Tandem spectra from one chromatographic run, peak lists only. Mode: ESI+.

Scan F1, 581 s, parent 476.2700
	476.2942,100.00

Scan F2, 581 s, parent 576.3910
	89.0608,38.43
	121.0667,18.46
	133.0866,100.00
	147.0835,6.27
	165.0925,27.56
	177.1133,31.86
	209.1183,19.32
	211.1362,6.36
	221.1394,8.48
	233.1906,23.12
	259.2066,6.49
	277.2167,91.31
	278.2184,12.73
	321.2464,10.73
	447.2578,26.64
	448.2643,5.87
	559.3827,27.37
	560.3838,9.26

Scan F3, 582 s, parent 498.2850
	498.3078,100.00

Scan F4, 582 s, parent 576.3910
	89.0602,35.60
	121.0658,15.72
	133.0859,100.00
	147.0791,6.11
	165.0915,26.51
	177.1127,29.86
	191.1081,5.32
	209.1186,14.70
	221.1350,4.61
	233.1905,25.68
	259.2108,5.12
	277.2162,88.33
	278.2185,11.24
	321.2430,13.32
	447.2598,33.67
	448.2649,7.22
	559.3850,31.18
	560.3876,9.96

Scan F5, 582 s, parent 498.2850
	498.3083,100.00

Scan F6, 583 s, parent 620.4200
	87.0434,5.08
	89.0606,32.93
	131.0706,8.32
	133.0862,100.00
	147.0800,5.48
	165.0914,19.58
	177.1118,31.96
	209.1181,11.54
	233.1926,23.91
	265.1660,7.37
	277.2172,81.30
	278.2232,10.36
	303.2337,5.01
	321.2411,24.28
	491.2851,24.89
	492.2876,5.73
	603.4098,54.25
	604.4135,16.66

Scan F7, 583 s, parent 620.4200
	89.0604,38.23
	121.0662,6.06
	131.0677,5.79
	133.0869,100.00
	165.0924,16.19
	175.0958,7.37
	177.1120,39.26
	209.1183,11.05
	221.1407,11.32
	233.1910,24.11
	277.2165,95.21
	278.2204,13.50
	321.2436,19.93
	491.2828,22.58
	492.2990,5.98
	603.4113,59.81
	604.4021,7.14
	604.4207,13.78

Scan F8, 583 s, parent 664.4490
	89.0608,37.60
	131.0694,12.61
	133.0859,100.00
	165.0931,11.88
	175.0962,9.17
	177.1135,41.02
	221.1349,7.84
	221.1458,12.63
	233.1878,12.83
	235.1359,10.21
	259.2081,9.18
	277.2167,90.92
	278.2191,11.40
	321.2370,11.62
	321.2516,19.60
	535.3141,19.67
	647.4362,79.25
	648.4383,20.63

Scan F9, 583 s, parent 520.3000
	133.0905,100.00
	251.0335,88.54
	425.2353,95.10
	502.4093,100.00

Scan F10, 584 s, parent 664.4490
	87.0439,7.53
	89.0598,23.12
	131.0707,13.17
	133.0863,100.00
	165.0917,7.86
	175.0980,8.83
	177.1118,45.39
	209.1156,8.04
	221.1401,13.00
	233.1904,18.24
	259.2056,8.15
	265.1664,9.60
	277.2177,79.10
	278.2197,8.72
	321.2469,29.49
	535.3145,18.07
	647.4357,73.44
	648.4423,26.90

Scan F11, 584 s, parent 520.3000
	89.0575,50.96
	89.0650,57.53
	102.0682,53.74
	133.0858,100.00
	159.1170,57.53
	191.1492,48.10
	262.1131,56.57
	292.1715,37.74
	293.1906,36.78
	368.1074,33.01
	391.1047,33.01
	422.2728,64.16

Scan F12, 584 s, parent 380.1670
	124.9914,26.78
	150.9703,32.99
	156.9961,31.19
	167.0143,46.69
	179.9980,100.00
	181.9969,42.03
	189.0043,45.55
	201.1069,24.59
	208.0305,44.81
	212.0006,48.57
	223.0325,47.92
	225.0482,72.63
	240.0388,67.03
	240.0504,36.60
	283.0818,41.40
	297.1071,31.74
	299.1168,29.88
	357.1668,33.93

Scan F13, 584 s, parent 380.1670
	135.0023,12.29
	144.0131,17.11
	147.9943,31.71
	156.9967,12.29
	158.9973,15.66
	167.0104,11.80
	179.9984,100.00
	186.9918,29.88
	189.0033,39.65
	189.0108,11.62
	208.0296,23.85
	212.0119,31.20
	223.0254,14.45
	225.0422,55.66
	230.9858,20.48
	283.0910,27.39
	283.1122,12.05
	297.1026,37.16

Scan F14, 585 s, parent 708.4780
	87.0461,8.83
	89.0596,19.62
	131.0709,18.36
	133.0860,78.18
	165.0930,8.83
	175.0961,13.03
	177.1128,48.27
	221.1371,10.18
	233.1896,11.59
	255.1588,6.70
	265.1656,8.27
	277.2168,69.32
	278.2218,10.70
	309.1923,8.03
	321.2408,17.82
	579.3376,16.62
	691.4625,100.00
	692.4682,34.99

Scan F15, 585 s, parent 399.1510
	93.0679,6.75
	105.0678,8.71
	129.0748,7.41
	135.0409,6.32
	142.9360,41.61
	142.9472,23.29
	223.0794,7.19
	248.1173,6.75
	268.0680,10.02
	269.1896,6.53
	300.1801,5.88
	311.2982,100.00
	311.3083,35.53
	312.2423,17.00
	318.2232,9.37
	319.1089,5.88
	357.1871,7.62
	359.1588,8.50

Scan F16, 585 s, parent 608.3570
	80.0586,100.00

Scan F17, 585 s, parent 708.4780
	87.0440,5.07
	89.0601,27.12
	131.0708,12.59
	133.0855,83.87
	175.0966,14.13
	177.1119,42.97
	221.1400,11.38
	233.1935,12.14
	265.1651,8.48
	277.2163,64.45
	278.2204,11.61
	309.1956,5.73
	321.2406,16.77
	321.2520,5.52
	353.2211,5.29
	579.3378,16.03
	691.4621,100.00
	692.4668,34.63

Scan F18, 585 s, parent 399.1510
	98.0992,10.28
	121.0634,8.10
	122.0606,7.79
	142.9403,84.74
	161.1036,12.46
	192.1775,8.10
	227.1281,9.34
	236.1581,14.65
	253.1799,9.34
	264.0882,15.89
	269.0222,9.97
	285.0775,12.15
	311.2971,100.00
	313.2070,8.72
	315.1820,9.04
	318.2406,15.57
	319.2254,41.11
	364.2377,11.21

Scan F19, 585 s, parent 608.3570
	133.0856,100.00

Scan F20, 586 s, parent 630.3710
	133.0864,100.00

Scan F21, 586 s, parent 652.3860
	652.3992,100.00

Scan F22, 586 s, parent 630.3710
	89.0603,90.28
	102.0731,59.28
	133.0951,100.00
	146.1020,51.97
	199.1368,75.71
	371.1690,51.97
	456.2720,88.31
	456.2867,77.73
	609.3611,53.79

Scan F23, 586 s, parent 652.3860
	133.0859,80.32
	133.0931,100.00

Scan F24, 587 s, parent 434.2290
	67.0620,62.33
	87.0452,35.27
	93.0708,47.01
	133.0923,52.91
	135.0831,35.27
	172.1169,98.74
	197.1478,78.79
	199.0973,89.37
	233.1559,62.33
	242.1164,49.37
	262.1072,44.68
	271.1593,49.37
	314.0429,34.10
	373.3313,42.33
	375.2081,97.57
	378.7082,50.53
	393.1605,100.00
	421.2915,38.79

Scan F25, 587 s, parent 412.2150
	89.0663,3.88
	156.9851,4.32
	161.1399,7.23
	181.0520,3.08
	198.1597,3.00
	199.0963,5.46
	215.0704,2.91
	262.1146,2.82
	273.1323,3.44
	282.7753,4.67
	294.2015,3.61
	297.1468,3.70
	315.1786,3.26
	318.7206,3.79
	331.1765,3.35
	371.1649,100.00
	372.1785,28.20
	372.2392,3.26

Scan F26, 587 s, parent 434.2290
	119.0915,46.04
	121.0614,74.99
	121.0700,62.31
	125.0518,42.11
	149.1232,47.37
	177.1362,100.00
	184.1157,68.42
	200.0983,88.12
	214.8935,43.41
	243.1331,61.85
	269.1642,48.67
	269.1779,61.85
	274.1326,53.93
	307.1656,48.67
	319.2298,57.89
	333.2240,61.85
	364.3615,43.41
	419.2365,68.22

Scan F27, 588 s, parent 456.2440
	400.2027,100.00

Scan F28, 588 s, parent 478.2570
	478.2303,1.54
	478.2816,100.00

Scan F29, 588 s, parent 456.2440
	456.2681,100.00

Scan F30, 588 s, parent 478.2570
	478.2274,1.17
	478.2817,100.00

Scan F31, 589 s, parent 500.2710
	201.1028,73.83
	210.0843,100.00
	304.2267,66.22
	444.2385,96.54

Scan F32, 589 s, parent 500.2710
	500.2952,100.00

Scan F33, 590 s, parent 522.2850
	473.3177,100.00

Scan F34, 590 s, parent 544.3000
	120.0828,44.30
	181.0900,55.70
	194.1568,54.44
	289.2070,45.56
	320.1053,70.92
	418.9793,43.04
	463.1529,54.44
	464.7325,54.44
	464.9112,62.05
	488.2527,53.17
	514.3041,44.30
	517.1429,100.00

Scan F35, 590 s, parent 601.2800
	110.0326,12.94
	210.0785,18.41
	210.0899,100.00
	307.2384,6.79
	327.2019,5.94
	342.0973,7.64
	429.1824,7.43
	436.9230,7.43
	438.3077,9.34
	442.8517,10.40
	476.2870,5.94
	500.0409,7.22
	513.2353,5.94
	513.2810,7.00
	517.1812,7.43
	549.3576,7.22
	555.3188,8.49
	555.3477,8.70

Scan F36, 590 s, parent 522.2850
	215.0876,89.24
	391.1520,100.00
	410.1950,70.30
	410.2086,79.75
	419.2207,73.02
	464.2659,87.87
	482.3171,66.26
	504.3755,66.26

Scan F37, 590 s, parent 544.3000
	119.0884,72.73
	133.0947,62.12
	148.0828,87.88
	156.0841,69.70
	249.1129,54.55
	317.0598,54.55
	371.1612,59.09
	377.2603,57.58
	442.2382,100.00
	463.1488,62.12
	527.4462,66.67

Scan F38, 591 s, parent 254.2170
	88.0757,10.74
	102.0924,10.69
	116.1071,3.03
	172.1697,100.00
	173.1741,6.13

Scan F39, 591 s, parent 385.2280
	91.0608,61.64
	116.0465,46.58
	117.0781,49.33
	123.1187,47.96
	141.9754,52.04
	175.1213,38.36
	192.0671,38.36
	237.1341,42.45
	247.1629,100.00
	251.1413,45.20
	298.2768,41.12
	324.3296,63.01
	327.1231,38.36
	327.2598,95.91
	328.2655,90.41
	345.1783,50.67
	345.2348,71.97
	345.2576,60.26

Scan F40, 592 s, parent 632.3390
	121.0692,5.25
	121.0973,4.69
	213.1154,10.50
	249.1400,5.66
	365.2014,4.56
	407.1656,8.97
	408.1734,9.81
	457.4020,5.65
	460.0602,6.49
	463.6985,4.56
	469.3607,5.25
	491.3382,47.66
	492.3321,12.32
	509.3452,8.15
	510.3440,5.66
	589.3139,100.00
	590.3138,27.62
	616.3510,4.83

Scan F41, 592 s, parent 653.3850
	267.1962,3.26
	347.1673,100.00
	347.1807,33.86
	347.1945,5.30
	348.1723,12.42
	348.1862,9.44
	352.1345,3.57
	353.2665,3.15
	356.2027,3.05
	397.2120,2.94
	411.1399,4.84
	496.7716,4.00
	541.2787,3.26
	602.9573,3.68
	607.4455,4.10
	636.4575,3.26
	636.9825,4.42
	648.8364,4.31

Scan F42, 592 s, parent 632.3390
	120.9721,13.42
	151.0858,8.67
	157.0903,8.25
	164.0093,8.67
	291.1476,11.56
	309.0725,11.35
	376.2115,9.50
	407.1821,12.01
	421.0163,12.18
	477.2425,11.97
	491.3070,8.52
	491.3399,29.32
	492.3394,11.77
	509.3445,13.21
	525.1789,8.26
	531.3066,9.70
	589.3146,100.00
	590.3118,48.72

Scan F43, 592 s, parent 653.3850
	131.0727,3.41
	143.0719,2.84
	146.0526,6.37
	198.0462,3.07
	240.0946,3.52
	249.1450,3.41
	270.2639,7.16
	345.1346,3.75
	347.1708,100.00
	348.1713,7.16
	372.1793,2.96
	380.3498,4.21
	422.2865,3.64
	464.2923,3.30
	498.3231,5.34
	532.0579,2.84
	541.2854,16.03
	611.2160,3.52

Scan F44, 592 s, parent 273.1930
	57.0681,28.30
	69.0772,52.98
	71.0821,28.30
	97.1069,21.04
	119.0955,37.74
	133.0639,35.57
	172.0935,27.59
	180.0795,26.86
	189.1386,40.65
	192.1398,24.67
	206.0991,22.50
	225.8660,56.59
	230.0992,23.95
	244.1072,29.03
	256.2716,30.47
	258.1249,79.10
	259.1322,100.00
	259.1427,66.16

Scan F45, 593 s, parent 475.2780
	107.0783,30.26
	150.0593,17.76
	153.0943,23.67
	162.0905,25.66
	167.1087,30.26
	175.1488,22.36
	178.1235,100.00
	187.0636,23.67
	197.9296,32.90
	235.1660,71.60
	241.0498,19.07
	261.2693,48.56
	337.2318,21.71
	429.2978,34.21
	430.3278,21.05
	457.2889,84.96
	457.3046,40.67
	458.2944,19.74

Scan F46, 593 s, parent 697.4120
	93.0773,7.70
	137.0597,9.02
	222.1597,8.58
	254.1525,6.38
	312.9551,7.26
	373.8320,6.16
	387.3428,6.16
	391.1946,100.00
	391.2170,10.47
	392.1960,9.24
	392.2162,5.94
	393.1473,6.16
	431.2045,8.14
	585.3113,26.19
	612.3333,5.94
	618.8169,8.14
	637.8411,6.60
	689.4841,6.38

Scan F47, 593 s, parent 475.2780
	80.0511,51.32
	129.0666,16.79
	178.1187,47.76
	178.1284,16.54
	205.1740,26.86
	216.0962,18.23
	235.1696,100.00
	236.1736,17.27
	330.2650,38.85
	356.3007,25.42
	384.2572,16.31
	389.1388,23.98
	393.1941,94.96
	408.2089,25.90
	415.2610,25.42
	429.2954,18.23
	457.2925,59.49
	458.2962,24.46

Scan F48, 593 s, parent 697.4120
	288.1436,15.15
	290.0640,11.78
	314.1730,12.63
	343.1198,11.78
	371.1653,40.41
	391.1964,100.00
	461.2469,15.15
	504.6585,13.47
	508.2632,21.05
	550.3670,21.89
	576.0602,12.21
	576.3389,35.35
	609.3012,12.63
	615.9630,15.99
	644.3334,11.36
	657.2045,18.51
	657.3160,11.36
	657.3620,21.89

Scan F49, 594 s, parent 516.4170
	498.4302,100.00
	499.4346,26.67

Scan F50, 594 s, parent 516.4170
	498.4308,100.00
	499.4330,27.70

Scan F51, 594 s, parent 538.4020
	132.0976,100.00
	207.0677,37.35
	245.2303,38.55
	283.2880,79.52
	297.2279,51.80
	315.1801,52.14
	315.2009,51.80
	319.1778,50.62
	323.0804,39.76
	338.1962,44.56
	339.1590,44.56
	409.2384,48.18
	421.3473,49.38
	462.3124,38.55
	497.2707,65.04
	497.3230,46.97
	499.3423,51.80
	527.2501,51.80

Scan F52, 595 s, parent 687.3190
	279.0242,2.53
	339.1587,27.47
	340.1583,2.14
	355.1336,2.33
	371.1637,100.00
	372.1556,5.53
	372.1703,9.29
	373.1757,2.53
	471.2571,2.04
	506.5095,2.09
	543.7757,2.67

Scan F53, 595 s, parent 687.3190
	339.1567,16.04
	371.1643,100.00
	372.1714,6.60
	491.1164,2.16
	685.7330,3.22

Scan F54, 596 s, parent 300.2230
	71.0868,3.07
	81.0720,3.69
	83.0786,2.95
	90.0551,100.00
	91.0600,4.67
	94.0696,3.56
	95.0859,15.49
	96.0924,3.07
	105.0740,4.30
	143.0855,7.75
	147.1187,5.53
	157.0996,4.43
	159.1227,3.07
	207.1476,3.56
	213.0839,3.32
	216.1834,3.44
	230.1556,4.55
	272.1811,4.18

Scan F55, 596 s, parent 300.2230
	57.0664,4.16
	71.0871,3.44
	90.0552,100.00
	95.0877,6.32
	105.0684,2.88
	105.0740,2.70
	109.1001,3.90
	128.0660,3.44
	133.1033,5.39
	139.9856,2.70
	147.1216,2.79
	207.1378,4.46
	213.0740,3.35
	216.1481,2.88
	217.1117,2.79
	245.1220,3.72
	256.1365,4.56
	257.1286,3.72

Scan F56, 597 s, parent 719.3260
	148.0829,2.17
	196.1428,2.53
	347.1849,3.92
	371.1649,100.00
	372.1692,12.67
	403.2109,2.59
	488.2060,2.17
	564.2296,2.59
	650.6394,2.11
	659.3616,2.77

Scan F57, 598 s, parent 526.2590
	96.0866,48.69
	105.0777,79.45
	110.0330,52.55
	113.1050,67.90
	147.0770,100.00
	227.1945,67.90
	265.1458,53.83
	271.1479,50.00
	287.1479,52.55
	328.2237,62.80
	330.6880,85.90
	335.2091,61.52
	353.1853,53.83
	376.2201,75.62
	410.2170,53.83
	414.1211,51.28
	474.7522,88.45
	485.3039,48.69

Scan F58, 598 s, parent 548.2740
	149.1078,31.54
	265.1432,100.00
	319.2422,30.97
	347.2259,64.29
	407.2456,83.53
	408.2480,38.09
	426.1471,55.97
	439.2639,68.46

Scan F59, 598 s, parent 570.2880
	127.0713,100.00

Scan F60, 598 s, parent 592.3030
	102.0658,73.35
	105.0706,100.00
	133.1004,71.13

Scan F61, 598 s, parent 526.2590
	105.0716,100.00
	111.0899,33.16
	117.0886,25.98
	129.0642,37.64
	133.0827,34.03
	215.0442,25.98
	227.1989,93.65
	259.1256,29.56
	303.2005,27.77
	333.1638,25.98
	379.7461,27.77
	386.2894,41.22
	445.3686,34.93
	472.2776,26.88
	486.1897,29.56
	507.2775,38.51
	508.2850,34.93
	509.2311,29.56

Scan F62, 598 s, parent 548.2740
	87.0411,43.12
	105.0706,39.44
	121.0629,38.53
	147.1171,33.96
	177.1135,40.36
	180.9962,34.86
	271.1573,41.28
	288.2019,55.07
	331.1783,33.04
	347.2143,59.66
	407.2346,77.97
	426.1363,100.00
	445.2761,40.36
	477.7790,67.92
	495.2685,84.40
	496.2794,87.15
	539.8428,35.77
	546.5552,42.20

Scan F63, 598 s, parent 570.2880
	147.1196,39.16
	225.1385,32.29
	364.2993,32.74
	396.1968,100.00
	419.0077,59.02
	447.2645,40.32
	488.2245,30.99
	553.2787,31.56

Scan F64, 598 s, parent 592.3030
	414.1885,100.00
	528.3578,81.86

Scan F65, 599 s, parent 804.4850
	89.0592,9.94
	89.0636,9.49
	105.0700,14.61
	131.0728,9.58
	133.0860,39.65
	133.0930,17.71
	177.1114,28.05
	177.1203,12.94
	221.1376,9.92
	225.1242,12.77
	225.1347,33.69
	373.2224,26.37
	683.3997,40.31
	684.4012,9.15
	787.4665,46.22
	788.4639,29.00
	788.4888,10.47
	804.4904,100.00

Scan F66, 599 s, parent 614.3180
	105.0713,89.51
	225.1339,89.51
	255.1789,84.21
	361.1860,100.00

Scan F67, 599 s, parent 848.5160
	89.0605,7.83
	105.0673,6.48
	133.0845,15.15
	133.0912,7.14
	175.0965,3.68
	177.1160,16.98
	221.1386,3.55
	225.1318,8.82
	251.1480,8.88
	269.1592,5.73
	373.2215,17.04
	727.4214,9.54
	728.4381,5.18
	831.4908,39.21
	832.4746,9.36
	832.5072,12.68
	832.5294,3.65
	848.5195,100.00

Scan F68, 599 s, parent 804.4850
	89.0583,7.18
	89.0630,24.44
	105.0699,18.71
	133.0877,57.96
	177.1134,19.19
	221.1382,9.76
	225.1280,12.83
	251.1416,8.07
	265.1688,6.14
	269.1583,11.24
	309.1924,6.32
	329.2002,6.66
	373.2124,21.02
	683.3933,18.58
	684.4248,6.10
	787.4668,59.57
	788.4651,27.05
	804.4958,100.00

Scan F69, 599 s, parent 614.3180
	365.6508,100.00
	436.2498,93.06
	462.5444,70.85

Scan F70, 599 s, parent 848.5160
	89.0627,6.04
	105.0697,5.91
	133.0864,26.05
	175.1029,3.94
	177.1127,14.45
	221.1393,5.23
	225.1199,3.91
	225.1328,12.61
	269.1566,3.91
	307.1792,3.51
	373.2073,5.65
	373.2232,14.83
	374.2182,6.46
	727.4318,13.89
	728.4373,5.51
	831.4913,28.69
	832.4913,12.43
	848.5182,100.00

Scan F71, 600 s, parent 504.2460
	105.0701,62.67
	105.0779,24.46
	215.8395,21.92
	381.1300,30.27
	419.2214,15.07
	422.1388,52.01
	422.1512,100.00
	423.1530,38.36
	424.1507,66.87

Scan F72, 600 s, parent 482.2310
	105.0698,52.89
	133.1055,8.70
	135.0856,13.05
	175.1517,9.36
	227.2016,100.00
	227.2087,44.31
	228.2028,7.83
	230.1132,7.18
	275.1530,10.22
	331.1891,12.30
	333.1897,8.05
	352.0492,8.05
	435.2442,23.72
	443.2089,9.57
	458.1462,17.85
	464.2823,8.70
	468.8145,7.62
	479.2527,10.51

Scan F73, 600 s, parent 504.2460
	105.0717,52.91
	246.0992,21.43
	381.1216,57.51
	381.1366,30.00
	383.1163,28.14
	422.1331,43.42
	422.1526,67.74
	423.1363,38.84
	423.1544,31.07
	424.1443,100.00
	435.2301,22.10
	463.3760,36.16
	502.5203,19.08

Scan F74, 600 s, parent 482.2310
	105.0704,26.83
	105.0812,13.12
	207.1026,12.78
	215.0939,26.24
	225.1332,48.28
	227.2049,100.00
	246.1098,13.59
	253.1652,16.86
	270.1583,22.97
	287.1421,17.80
	307.2461,38.89
	315.0798,13.12
	317.1620,21.56
	389.2379,15.00
	408.2687,41.24
	409.2799,21.56
	441.2097,15.93
	441.3087,16.86

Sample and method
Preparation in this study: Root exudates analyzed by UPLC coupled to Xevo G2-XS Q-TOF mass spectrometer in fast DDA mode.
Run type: pooled QC
Study: CoverCrop RootExudates LCMS/MS DDA
